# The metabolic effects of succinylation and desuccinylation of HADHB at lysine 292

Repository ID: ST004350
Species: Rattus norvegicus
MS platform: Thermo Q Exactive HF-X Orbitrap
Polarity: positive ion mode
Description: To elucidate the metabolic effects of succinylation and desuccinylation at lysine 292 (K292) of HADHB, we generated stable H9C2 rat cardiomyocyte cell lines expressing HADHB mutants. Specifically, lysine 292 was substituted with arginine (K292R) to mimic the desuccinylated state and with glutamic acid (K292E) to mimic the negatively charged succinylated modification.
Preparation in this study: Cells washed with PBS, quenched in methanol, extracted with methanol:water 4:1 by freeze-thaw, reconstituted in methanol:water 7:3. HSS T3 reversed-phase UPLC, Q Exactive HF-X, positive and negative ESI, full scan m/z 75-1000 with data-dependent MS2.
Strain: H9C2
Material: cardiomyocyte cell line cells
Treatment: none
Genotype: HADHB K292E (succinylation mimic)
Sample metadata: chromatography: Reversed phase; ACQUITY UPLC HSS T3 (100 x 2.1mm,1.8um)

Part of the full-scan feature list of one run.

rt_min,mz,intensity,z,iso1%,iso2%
5.28,163.039,1.8e7,1,10,-
5.31,83.061,1.8e8,-,-,-
5.33,528.237,4.8e7,1,27,9
5.37,246.152,3.6e7,1,11,4
5.41,558.227,2.1e7,1,35,-
5.41,251.128,1.2e7,1,15,-
5.47,377.297,2.9e7,1,34,8
5.55,322.258,1.1e7,1,17,-
5.58,274.274,7.5e8,1,18,2
5.61,366.286,2.0e7,1,23,-
5.61,205.143,1.5e7,1,13,-
5.62,87.045,1.9e7,1,6,-
5.63,318.299,5.7e8,1,20,2
5.65,230.248,3.7e7,1,18,-
5.66,362.326,1.6e8,1,21,3
5.66,111.020,7.2e7,-,-,-
5.66,80.050,1.2e7,-,-,-
5.68,406.352,3.6e7,1,25,3
5.70,290.268,2.0e7,1,18,-
5.71,112.018,2.8e7,-,-,-
5.72,192.138,1.3e7,1,13,-
5.77,228.196,2.2e8,1,15,1
5.77,250.178,1.7e7,1,14,-
5.77,211.170,1.1e7,1,13,-
5.78,366.286,1.9e7,1,20,-
5.80,83.061,1.8e8,1,6,-
5.81,131.534,2.1e7,-,-,-
5.85,216.196,6.5e7,1,13,-
5.85,342.191,2.2e7,1,18,-
5.85,145.065,1.8e7,1,9,-
5.86,158.154,4.9e7,1,9,-
5.86,244.264,1.2e7,1,18,-
5.89,223.064,3.2e8,-,-,-
5.89,224.063,5.6e7,-,-,-
5.89,264.091,3.2e7,-,-,-
5.89,225.061,3.1e7,-,-,-
5.89,248.059,1.9e7,-,-,-
5.89,225.042,1.6e7,-,-,-
5.92,285.089,1.1e7,1,16,31
5.94,288.289,1.2e8,1,18,2
5.94,225.196,6.2e7,1,14,-
5.94,366.286,1.5e7,1,15,-
5.94,155.143,1.2e7,-,-,-
5.95,292.234,6.8e8,1,21,3
5.95,291.228,5.3e7,-,-,-
5.95,333.260,2.7e7,1,23,-
5.97,825.634,4.6e8,1,73,28
5.97,430.346,2.3e8,1,38,7
5.97,842.663,9.9e7,1,79,33
5.97,395.309,5.5e7,1,34,8
5.97,807.624,4.4e7,1,66,29
5.97,91.735,1.3e7,-,-,-
5.97,824.629,1.1e7,-,-,-
5.99,359.288,7.1e8,1,34,6
5.99,377.297,6.2e8,1,37,7
5.99,358.281,1.9e8,-,-,-
5.99,342.191,4.1e7,1,21,-
5.99,145.065,3.7e7,1,11,-
5.99,376.292,1.8e7,-,-,-
5.99,341.279,1.6e7,1,36,-
6.00,80.050,1.3e7,-,-,-
6.05,761.583,1.6e7,-,-,-
6.10,83.061,1.7e8,-,-,-
6.11,172.170,2.4e7,1,11,-
6.17,133.065,1.8e7,-,-,-
6.17,431.205,1.7e7,1,26,-
6.19,297.132,5.9e7,1,17,-
6.21,302.306,5.0e7,1,20,2
6.21,415.212,1.4e7,1,26,-
6.24,403.361,4.2e7,1,26,4
6.29,327.008,2.3e7,1,11,105
6.29,98.984,1.4e7,-,-,-
6.29,436.227,1.3e7,1,33,-
6.29,140.011,1.1e7,-,-,-
6.35,310.164,3.0e8,1,18,2
6.35,431.205,2.6e7,1,26,-
6.35,133.065,2.2e7,1,10,-
6.36,282.279,4.5e7,1,20,-
6.36,300.289,4.2e7,1,20,-
6.36,178.122,1.3e7,-,-,-
6.37,145.065,1.5e8,1,11,1
6.37,468.309,1.2e8,1,24,4
6.37,205.123,2.4e7,1,12,-
6.37,315.119,2.1e7,1,21,-
6.39,293.137,1.7e8,1,19,3
6.39,135.080,3.8e7,1,9,-
6.39,163.075,3.0e7,1,13,-
6.39,233.118,2.6e7,1,19,-
6.39,205.086,2.4e7,1,15,-
6.39,91.055,1.7e7,-,-,-
6.40,415.212,4.1e8,1,27,5
6.40,432.238,1.1e8,1,29,5
6.40,119.086,6.5e7,1,10,-
6.40,281.137,2.0e7,1,22,-
6.40,437.193,1.9e7,1,24,-
6.40,460.270,1.8e7,1,29,-
6.40,531.274,1.2e7,1,42,-
6.41,375.330,3.0e7,1,23,-
6.41,316.320,3.0e7,1,23,-
6.42,500.276,2.5e7,1,28,-
6.45,233.110,4.9e7,1,14,-
6.45,542.321,3.6e7,1,34,-
6.45,191.180,2.6e7,1,14,-
6.45,250.216,2.0e7,1,14,-
6.46,180.138,1.9e8,1,12,-
6.46,209.191,5.3e7,1,16,-
6.46,263.222,2.7e7,1,15,-
6.46,280.249,2.0e7,1,19,-
6.46,546.321,1.4e7,1,28,-
6.49,324.273,5.2e7,1,19,-
6.49,307.247,4.6e7,1,16,-
6.49,329.228,1.9e7,1,21,-
6.50,368.300,3.6e7,1,24,-
6.50,351.273,1.2e7,1,22,-
6.51,233.118,1.2e9,1,16,2
6.51,253.161,1.3e7,1,17,-
6.52,244.227,2.7e8,1,16,1
6.52,524.369,2.6e7,-,-,-
6.52,412.326,1.2e7,1,26,-
6.52,398.326,1.2e7,1,24,-
6.54,494.324,1.9e8,1,28,6
6.57,724.524,1.8e7,-,-,-
6.57,752.561,1.5e7,1,50,-
6.59,361.303,2.2e8,1,40,9
6.59,360.298,5.0e7,-,-,-
6.59,298.309,3.0e7,1,23,-
6.59,750.546,2.8e7,1,50,-
6.59,372.292,1.4e7,1,25,-
6.59,379.314,1.3e7,-,-,-
6.60,482.323,6.5e7,1,23,4
6.60,704.576,5.0e7,-,-,-
6.60,746.566,2.5e7,-,-,-
6.60,735.567,1.9e7,-,-,-
6.60,389.344,1.2e7,1,31,-
6.61,526.293,9.1e7,1,31,-
6.61,288.199,1.6e7,1,15,-
6.64,502.294,1.5e8,1,31,6
6.64,568.337,5.1e7,1,31,-
6.64,762.598,3.1e7,1,24,-
6.65,544.340,2.7e8,1,30,6
6.65,420.341,2.6e8,1,42,10
6.65,520.338,1.7e8,1,29,6
6.65,438.353,1.3e8,1,46,11
6.65,419.334,6.2e7,-,-,-
6.65,330.337,5.7e7,1,23,3
6.65,766.574,1.9e7,1,48,-
6.65,718.573,1.7e7,-,-,-
6.66,760.580,1.9e8,1,44,-
6.66,732.554,1.0e8,1,46,-
6.66,786.595,8.8e7,1,50,-
6.66,875.692,5.2e7,1,87,45
6.66,706.536,4.1e7,1,41,10
6.66,718.585,1.8e7,1,40,-
6.66,792.591,1.3e7,-,-,-
6.66,345.307,1.2e7,-,-,-
6.66,744.589,1.2e7,1,36,-
6.66,223.064,1.1e7,-,-,-
6.67,703.573,1.2e8,-,-,-
6.67,758.564,7.0e7,1,47,-
6.67,734.571,5.0e7,-,-,-
6.67,782.572,4.4e7,1,54,-
6.67,788.612,3.7e7,1,40,8
6.67,808.585,3.5e7,1,47,-
6.67,784.585,3.1e7,1,47,-
6.67,810.600,3.1e7,1,47,33
6.67,705.591,3.1e7,1,26,7
6.67,746.556,2.7e7,1,44,-
6.67,730.535,1.9e7,-,-,-
6.67,701.564,1.5e7,-,-,-
6.67,756.553,1.4e7,1,45,-
6.67,806.564,1.3e7,1,58,-
6.67,774.602,1.3e7,1,56,-
6.67,768.591,1.2e7,-,-,-
6.67,720.552,1.2e7,1,35,-
6.67,716.565,1.1e7,-,-,-
6.69,217.159,2.1e8,1,17,1
6.69,200.200,3.3e7,1,12,-
6.69,731.609,1.5e7,-,-,-
6.69,137.096,1.3e7,-,-,-
6.69,270.315,1.3e7,1,22,-
6.69,704.515,1.1e7,1,51,-
6.70,184.073,1.4e7,-,-,-
6.71,508.336,2.3e7,1,30,-
6.72,528.309,6.4e7,1,28,6
6.72,570.357,3.4e7,1,32,-
6.72,508.342,3.0e7,1,23,-
6.72,371.239,1.9e7,-,-,-
6.72,350.289,1.7e7,1,24,-
6.72,333.263,1.3e7,1,23,-
6.73,199.169,1.3e8,1,13,-
6.73,366.286,7.2e7,1,20,-
6.73,410.311,6.2e7,1,21,-
6.73,349.257,3.5e7,1,22,-
6.73,415.268,1.9e7,-,-,-
6.73,294.264,1.9e7,1,18,-
6.73,454.339,1.7e7,1,27,-
6.73,394.315,1.3e7,1,29,-
6.73,393.284,1.3e7,-,-,-
6.73,305.232,1.2e7,-,-,-
6.75,338.197,2.7e7,1,20,-
6.75,277.236,2.0e7,1,21,-
6.76,403.361,4.1e9,1,25,4
6.76,338.290,1.2e8,1,19,3
6.76,426.344,9.6e7,-,-,-
6.76,321.264,7.9e7,-,-,-
6.76,470.366,4.8e7,1,24,-
6.76,400.343,4.4e7,1,26,-
6.76,365.289,3.6e7,-,-,-
6.76,100.838,3.5e7,-,-,-
6.76,100.842,3.0e7,-,-,-
6.76,276.159,2.8e7,1,22,-
6.76,387.270,2.8e7,1,25,-
6.76,343.247,2.1e7,1,23,-
6.76,291.196,2.0e7,-,-,-
6.76,514.394,1.9e7,1,35,-
6.76,402.354,1.8e7,-,-,-
6.76,341.268,1.5e7,1,26,-
6.77,526.528,2.0e8,-,-,-
6.77,382.315,1.6e8,1,22,4
6.77,527.534,1.3e8,1,23,3
6.77,525.523,1.2e8,-,-,-
6.77,524.517,4.1e7,-,-,-
6.77,805.717,2.0e7,-,-,-
6.77,431.296,2.0e7,1,23,-
6.78,523.506,1.2e7,-,-,-
6.80,83.061,4.9e7,-,-,-
6.80,454.293,2.4e7,1,24,-
6.80,321.169,2.3e7,1,21,-
6.80,427.342,1.8e7,1,24,-
6.80,546.357,1.5e7,1,41,-
6.80,145.065,1.4e7,-,-,-
6.81,612.507,1.4e7,1,48,-
6.82,496.342,4.7e8,1,27,5
6.83,391.286,2.1e7,1,25,-
6.87,714.569,4.7e7,-,-,-
6.87,734.566,3.6e7,-,-,-
6.87,762.589,2.1e7,-,-,-
6.87,746.567,1.7e7,-,-,-
6.88,349.258,1.9e7,1,21,-
6.88,762.600,1.8e7,-,-,-
6.88,249.185,1.4e7,1,16,-
6.88,235.170,1.1e7,-,-,-
6.90,426.358,1.1e7,-,-,-
6.91,104.107,7.7e7,-,-,-
6.91,480.306,2.1e7,1,26,-
6.91,746.556,1.8e7,-,-,-
6.92,522.357,1.8e8,1,29,-
6.92,410.311,2.5e7,-,-,-
6.92,366.286,2.4e7,-,-,-
6.93,438.299,8.3e7,1,22,-
6.93,670.545,6.1e7,1,38,-
6.93,480.346,3.5e7,1,25,-
6.93,715.574,2.2e7,-,-,-
6.95,616.464,3.2e7,1,31,-
6.96,291.252,7.6e8,1,18,3
6.96,308.279,4.9e8,1,19,2
6.96,528.407,1.5e8,1,29,6
6.96,313.233,9.1e7,1,17,-
6.96,572.440,5.7e7,1,36,-
6.96,247.227,3.4e7,-,-,-
6.96,151.096,2.6e7,-,-,-
6.96,577.390,1.2e7,-,-,-
6.97,335.278,1.1e9,1,21,3
6.97,484.383,4.2e8,1,27,5
6.97,423.332,1.5e8,1,25,4
6.97,489.342,8.0e7,1,31,7
6.97,467.358,3.2e7,1,21,-
6.97,533.365,3.2e7,1,31,-
6.97,195.122,3.2e7,1,9,-
6.98,440.359,9.8e8,1,24,5
6.98,379.304,6.7e8,1,23,-
6.98,445.312,3.3e8,1,24,4
6.98,373.236,5.6e7,-,-,-
7.00,401.286,5.5e8,1,22,-
7.00,357.261,2.4e8,1,19,3
7.00,417.259,8.2e7,1,25,-
7.00,461.286,4.4e7,-,-,-
7.00,424.362,2.6e7,1,28,-
7.00,403.299,2.3e7,-,-,-
7.00,239.149,2.0e7,-,-,-
7.00,505.311,1.9e7,1,30,-
7.02,381.311,2.3e7,-,-,-
7.02,99.084,1.5e7,-,-,-
7.03,396.332,2.1e9,1,21,3
7.03,352.305,1.1e9,1,21,3
7.03,99.080,1.8e7,-,-,-
7.03,374.237,1.2e7,-,-,-
7.05,462.292,1.4e7,-,-,-
7.06,468.392,1.3e7,-,-,-
7.07,670.545,5.8e7,1,38,10
7.07,380.337,2.0e7,1,29,-
7.07,675.502,1.8e7,1,34,-
7.16,674.505,2.3e7,-,-,-
7.17,586.453,7.8e7,1,34,7
7.17,630.477,4.3e7,1,34,10
7.17,548.382,1.2e7,-,-,-
7.18,454.375,2.1e8,1,26,5
7.18,498.401,2.1e8,1,26,6
7.18,542.423,1.3e8,1,32,6
7.18,459.327,7.2e7,1,24,3
7.18,503.351,5.6e7,1,32,6
7.18,678.480,1.7e7,-,-,-
7.18,519.327,1.6e7,1,25,-
7.18,475.305,1.3e7,1,30,9
7.20,410.346,7.7e7,1,24,5
7.20,590.426,4.4e7,-,-,-
7.20,634.455,2.8e7,-,-,-
7.20,415.303,2.7e7,1,24,4
7.21,502.373,5.3e7,-,-,-
7.21,546.398,5.0e7,-,-,-
7.21,458.347,4.2e7,-,-,-
7.21,551.354,1.6e7,1,30,7
7.21,414.320,1.2e7,-,-,-
7.22,507.330,1.9e7,1,26,5
7.22,463.303,1.1e7,1,29,-
7.33,732.545,1.5e7,-,-,-
7.35,688.522,1.7e7,1,40,11
7.36,600.467,4.7e7,1,34,7
7.36,644.497,2.7e7,1,37,8
7.37,512.415,1.2e8,1,29,5
7.37,556.441,8.8e7,1,31,7
7.37,561.398,2.9e7,1,30,7
7.37,605.425,1.3e7,1,35,9
7.39,468.390,8.5e7,1,26,5
7.39,517.369,4.9e7,1,30,6
7.39,533.344,1.8e7,1,27,12
7.39,577.372,1.2e7,1,35,13
7.40,473.343,5.4e7,1,26,5
7.40,489.318,1.5e7,1,26,9
7.41,380.337,2.7e7,1,20,4
7.41,363.309,1.7e7,1,21,3
7.41,385.294,1.5e7,1,22,-
7.42,424.362,5.7e7,1,24,4
7.42,124.087,4.8e7,1,6,-
7.42,429.318,3.6e7,1,25,4
7.42,407.338,1.4e7,1,22,-
7.55,702.532,1.3e7,-,-,-
7.56,614.481,4.1e7,1,34,8
7.56,658.510,2.2e7,1,33,10
7.56,619.441,1.6e7,1,32,7
7.57,570.460,6.9e7,1,34,7
7.59,526.431,6.5e7,1,30,6
7.60,575.413,3.1e7,1,33,7
7.61,531.386,5.0e7,1,29,6
7.64,487.361,2.7e7,1,27,5
7.64,482.403,2.0e7,1,26,5
7.65,473.343,1.2e7,1,27,6
7.66,468.390,1.5e7,1,26,5
7.67,424.362,1.2e7,1,23,5
7.76,124.087,1.5e7,1,6,-
7.78,760.580,1.2e7,1,43,14
7.79,716.551,1.5e7,1,37,12
7.80,672.525,2.6e7,1,36,9
7.81,628.501,4.7e7,1,36,8
7.83,633.452,2.5e7,1,35,8
7.84,584.476,6.3e7,1,36,7
7.85,589.430,4.8e7,1,33,7
7.86,540.449,2.0e7,1,31,7
7.89,531.386,1.4e7,1,28,6
7.90,545.403,6.5e7,1,34,6
7.93,501.377,3.0e7,1,28,6
7.94,496.419,1.3e7,1,31,5
8.08,730.570,1.9e7,1,41,-
8.08,735.523,1.3e7,1,40,9
8.09,686.539,3.1e7,1,40,9
8.12,642.517,3.9e7,1,37,8
8.12,691.499,2.4e7,1,39,9
8.14,647.467,5.4e7,1,37,8
8.14,124.087,2.0e7,1,6,-
8.19,598.489,1.4e7,1,33,8
8.20,603.447,2.5e7,1,35,8
8.27,559.418,1.6e7,1,33,7
8.43,749.533,1.2e7,1,42,11
8.45,744.579,1.3e7,1,42,14
8.49,705.510,2.4e7,1,41,9
8.49,700.557,2.3e7,1,39,10
8.56,656.528,2.2e7,1,37,9
8.60,661.485,2.3e7,1,38,8
8.65,617.459,4.3e7,1,35,8
8.68,612.507,1.5e7,1,33,-
8.74,782.571,1.1e8,1,50,26
8.74,754.531,6.6e7,1,47,-
8.74,808.583,5.9e7,1,52,-
8.74,617.459,5.7e7,1,34,-
8.74,725.560,4.5e7,-,-,-
8.74,780.552,4.4e7,1,44,-
8.74,810.600,4.2e7,1,47,17
8.74,756.553,3.4e7,-,-,-
8.74,120.102,2.9e7,-,-,-
8.74,806.564,2.1e7,1,80,-
8.74,661.485,2.1e7,1,40,-
8.74,804.550,1.8e7,-,-,-
8.74,749.530,1.4e7,-,-,-
8.74,401.287,1.2e7,1,20,-
8.74,834.593,1.2e7,1,40,-
8.74,774.538,1.2e7,-,-,-
8.75,104.993,1.5e8,-,-,-
8.75,105.043,5.5e7,-,-,-
8.75,140.068,2.5e7,-,-,-
8.75,357.260,2.4e7,1,15,-
